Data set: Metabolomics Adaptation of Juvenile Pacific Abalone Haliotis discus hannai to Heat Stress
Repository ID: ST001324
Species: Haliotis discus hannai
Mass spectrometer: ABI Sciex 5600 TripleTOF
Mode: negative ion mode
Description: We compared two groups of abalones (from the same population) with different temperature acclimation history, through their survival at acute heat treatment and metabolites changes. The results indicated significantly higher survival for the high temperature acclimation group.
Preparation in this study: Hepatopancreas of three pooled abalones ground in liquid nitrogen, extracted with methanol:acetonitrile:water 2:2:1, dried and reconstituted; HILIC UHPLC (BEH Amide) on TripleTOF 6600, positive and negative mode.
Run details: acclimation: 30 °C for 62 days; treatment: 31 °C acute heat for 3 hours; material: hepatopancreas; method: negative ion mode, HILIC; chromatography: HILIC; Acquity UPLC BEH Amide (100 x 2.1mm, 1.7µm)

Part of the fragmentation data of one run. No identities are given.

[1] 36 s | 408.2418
79.958 507
106.981 201
124.009 224
388.256 999

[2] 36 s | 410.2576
59.013 112
79.958 240
106.981 129
124.008 141
408.222 999

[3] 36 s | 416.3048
59.013 115
60.018 24
410.232 999

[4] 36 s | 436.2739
59.014 542
60.016 56
61.989 56
79.960 75
106.982 56
248.097 75
351.218 308
362.238 75
416.282 999

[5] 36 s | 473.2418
59.015 999
61.989 22
388.250 101
436.257 277

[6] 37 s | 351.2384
79.956 279
80.964 65
94.981 999
255.233 61
333.203 245

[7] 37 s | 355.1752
59.014 66
61.989 99
79.959 33
80.967 33
94.982 33
119.977 33
163.002 33
170.003 33
183.016 135
199.010 33
255.228 33
260.092 33
281.254 49
333.201 33
351.218 999

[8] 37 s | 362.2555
79.956 999
106.980 742

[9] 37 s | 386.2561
362.235 999

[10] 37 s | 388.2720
79.958 812
106.979 419
386.237 999

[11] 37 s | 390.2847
59.014 41
79.956 34
106.979 31
388.253 999

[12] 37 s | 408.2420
79.958 576
80.966 153
106.980 289
124.009 181
390.266 999

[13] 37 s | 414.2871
59.015 31
61.987 94
79.958 25
408.216 999

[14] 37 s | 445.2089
59.014 999
414.269 26

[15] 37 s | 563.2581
59.015 105
96.962 79
160.037 79
161.045 105
171.010 195
240.999 79
283.114 79
295.107 105
358.189 79
372.166 79
386.193 131
388.247 210
401.174 105
402.179 999
407.186 105
425.192 172
459.220 131
463.225 105
475.240 131
477.237 131
491.198 131
492.233 105
501.231 352
503.209 105
519.232 912
521.203 105
545.212 763
548.198 429

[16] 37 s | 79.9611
63.963 378
79.959 999

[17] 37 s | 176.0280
66.035 134
79.959 481
80.964 44
81.954 999
82.960 93
106.983 58
108.978 162
174.024 56

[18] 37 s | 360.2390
79.958 999
80.966 308
106.980 794
124.008 775
165.017 510
166.024 357
193.013 287
194.018 235

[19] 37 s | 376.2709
59.015 30
61.990 30
72.993 75
79.956 75
80.965 30
106.978 75
119.980 139
124.009 60
165.037 30
166.021 30
226.014 30
236.044 30
281.004 45
283.995 30
296.042 30
310.271 30
332.229 30
359.997 45
360.216 999

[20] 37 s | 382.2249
79.956 999
80.964 203
106.980 531
124.008 323
274.112 162
376.252 224

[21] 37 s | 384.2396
79.956 314
80.966 104
106.980 167
124.008 91
382.204 999

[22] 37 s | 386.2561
79.956 125
106.982 67
124.006 92
384.221 999

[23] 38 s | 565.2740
148.041 23
160.041 44
161.045 175
162.054 189
241.001 23
253.131 23
265.095 23
267.117 53
269.128 76
359.208 29
360.208 251
386.234 999
398.193 29
399.197 79
400.200 43
404.194 70
478.241 23
485.243 23
493.218 59
503.237 29
521.251 986
522.234 23
547.232 269

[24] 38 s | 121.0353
41.005 26
59.014 88
65.042 21
79.958 999
80.955 245
91.020 34
92.027 411
93.038 104
108.024 57

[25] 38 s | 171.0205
79.958 999
107.052 370

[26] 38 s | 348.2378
79.956 991
80.964 999
106.982 745
124.008 784
236.055 259

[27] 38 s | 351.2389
79.958 254
94.981 999
333.211 149
348.219 56

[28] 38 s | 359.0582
94.979 35
165.021 139
193.015 99
333.211 23
351.220 999

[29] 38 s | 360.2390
79.956 999
80.965 527
106.982 666
124.008 509
165.019 329
166.021 185

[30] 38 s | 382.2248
79.956 329
80.965 42
106.983 149
124.004 138
326.143 55
360.224 999

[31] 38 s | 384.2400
79.958 708
106.982 305
124.006 278
276.128 142
382.204 999

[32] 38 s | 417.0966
59.012 34
79.956 42
80.967 25
96.959 25
116.049 51
121.032 183
147.043 25
156.046 34
162.054 45
190.049 453
202.045 68
215.089 34
220.058 58
236.005 25
246.091 73
289.097 91
307.113 192
319.109 63
335.295 176
337.117 121
384.221 999

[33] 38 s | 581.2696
289.090 26
307.113 26
313.120 999
335.297 26
339.132 76
402.171 26
417.079 43
418.174 26
420.188 313
519.235 47
537.244 34
553.228 26
563.228 62

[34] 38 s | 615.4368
43.021 100
57.033 150
83.049 150
119.977 100
153.095 100
177.093 100
187.145 100
195.098 350
207.136 100
237.168 100
277.196 100
285.121 100
313.120 420
335.303 100
339.132 100
351.215 100
361.259 251
401.286 373
419.307 150
420.188 201
443.291 100
539.360 251
557.364 712
563.228 251
579.381 201
581.240 999
597.266 150
597.389 316

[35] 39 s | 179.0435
41.018 214
41.998 214
43.019 214
44.998 214
49.010 214
59.016 999
65.023 250
65.997 250
70.009 214
76.968 250
78.989 214
79.963 749
80.964 500
91.030 250
92.029 214
93.032 250
96.959 250
106.042 214
107.055 214
120.023 214
132.023 214
133.031 214
134.038 500
135.045 214
136.057 250
149.009 214
151.004 250
152.009 214

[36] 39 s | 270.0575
79.959 79
80.965 45
106.985 22
124.006 999
162.090 113

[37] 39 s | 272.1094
79.956 92
80.965 87
106.982 20
124.009 27
126.005 23
135.072 34
164.107 999

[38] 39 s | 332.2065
59.014 108
60.015 36
61.987 36
71.020 36
78.917 72
79.955 553
80.964 271
83.052 72
95.049 72
96.962 108
106.980 461
110.007 108
124.009 219
135.085 72
155.101 72
164.105 999
178.087 72
206.048 72
217.997 108
224.083 72
260.241 72
268.227 72
272.098 144
288.128 72
288.283 108
300.088 108
314.259 108
330.247 72

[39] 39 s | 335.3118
79.955 999
80.964 455
106.980 501
124.006 514
317.286 315
332.191 465

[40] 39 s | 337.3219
79.956 101
80.966 27
94.979 331
319.196 65
335.292 999

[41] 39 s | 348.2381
45.993 46
59.016 92
61.990 115
79.959 415
80.967 92
91.051 46
94.979 92
96.959 46
106.979 172
124.008 115
176.040 46
192.068 46
240.099 46
240.234 46
260.103 92
268.131 46
282.252 69
284.258 46
319.186 69
337.202 999
337.308 435

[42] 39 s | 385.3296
59.014 34
61.988 23
79.959 34
80.964 23
96.959 23
135.121 23
183.139 34
190.998 23
223.198 23
231.138 23
249.185 46
267.195 999
269.015 23
275.162 65
293.171 616
311.183 93
341.167 23
341.304 23
357.280 338
358.183 23
367.006 23
367.213 46
383.298 23

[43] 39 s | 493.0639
59.014 677
163.039 338
165.025 338
177.025 677
201.016 338
202.999 677
205.006 846
231.025 338
233.009 338
240.999 846
242.014 338
243.027 507
259.021 677
267.199 846
283.029 507
293.174 507
299.018 507
301.031 677
327.002 507
355.047 507
379.040 507
385.312 999
405.056 507
421.052 507
431.036 677
449.053 507
465.057 677
475.022 507

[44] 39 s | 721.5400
255.240 999
465.260 27
483.270 29

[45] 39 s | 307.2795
59.015 999
71.018 118
79.959 296
80.966 118
106.979 118
121.069 118
124.009 178
199.068 118
241.036 118
289.260 568

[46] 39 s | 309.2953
307.266 999

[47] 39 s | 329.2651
59.013 350
71.012 31
83.048 44
107.085 21
121.103 27
135.121 41
155.108 21
177.089 28
181.121 46
195.140 43
209.156 25
231.211 20
245.153 36
251.199 26
257.235 25
285.261 138
309.280 999
311.237 54
327.236 25

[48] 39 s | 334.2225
79.956 999
80.966 382
106.982 725
124.006 503
268.234 152
331.262 784

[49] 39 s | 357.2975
59.011 48
79.956 48
80.966 29
97.067 29
124.003 29
135.117 29
209.156 48
223.171 29
248.970 38
277.070 82
277.220 29
279.236 29
313.286 48
334.207 999

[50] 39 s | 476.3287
80.962 427
96.959 213
179.996 320
182.100 213
200.106 213
241.003 427
250.073 213
283.261 320
303.237 213
357.275 999

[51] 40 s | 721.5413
255.242 999
465.263 35
483.273 41
